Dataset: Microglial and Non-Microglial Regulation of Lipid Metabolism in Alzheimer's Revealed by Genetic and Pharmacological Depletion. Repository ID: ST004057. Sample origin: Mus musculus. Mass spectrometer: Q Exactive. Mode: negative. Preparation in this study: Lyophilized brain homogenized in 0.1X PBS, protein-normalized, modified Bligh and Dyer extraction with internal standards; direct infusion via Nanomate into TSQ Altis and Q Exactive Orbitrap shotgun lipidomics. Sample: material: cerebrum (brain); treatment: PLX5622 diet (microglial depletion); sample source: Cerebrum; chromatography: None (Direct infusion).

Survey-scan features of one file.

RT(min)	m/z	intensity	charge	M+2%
2.96	950.508	8.9e3	-	-
2.96	713.271	8.8e3	-	-
2.96	865.428	8.7e3	-	-
2.96	771.429	8.2e3	-	-
2.96	888.848	7.7e3	-	-
2.96	644.556	7.7e3	-	-
2.96	641.294	7.2e3	-	-
2.97	767.428	9.3e3	-	-
2.97	924.455	8.5e3	-	-
2.99	605.227	1.2e4	-	-
3.00	734.970	1.3e4	-	-
3.00	779.576	1.2e4	-	-
3.00	640.946	1.2e4	-	-
3.00	567.434	9.7e3	-	-
3.01	664.425	1.2e4	-	-
3.01	704.302	1.0e4	-	-
3.01	654.288	8.9e3	-	-
3.02	861.638	1.2e4	-	-
3.02	929.756	1.1e4	-	-
3.02	603.474	1.0e4	-	-
3.03	899.205	1.4e4	-	-
3.03	824.572	1.3e4	-	-
3.03	972.770	1.2e4	-	-
3.03	846.557	1.2e4	-	-
3.03	780.528	1.0e4	-	-
3.03	955.588	9.8e3	-	-
3.03	714.370	9.6e3	-	-
3.03	894.941	9.0e3	-	-
3.03	745.555	8.2e3	-	-
3.04	766.513	1.5e4	-	-
3.04	869.514	1.3e4	-	-
3.04	570.304	1.2e4	-	-
3.04	920.922	1.1e4	-	-
3.04	629.489	9.9e3	-	-
3.04	615.521	6.8e3	-	-
3.05	636.332	1.0e4	-	-
3.10	936.838	1.1e4	-	-
3.10	744.951	1.0e4	-	-
3.11	798.534	1.5e4	-	-
3.11	743.540	1.3e4	-	-
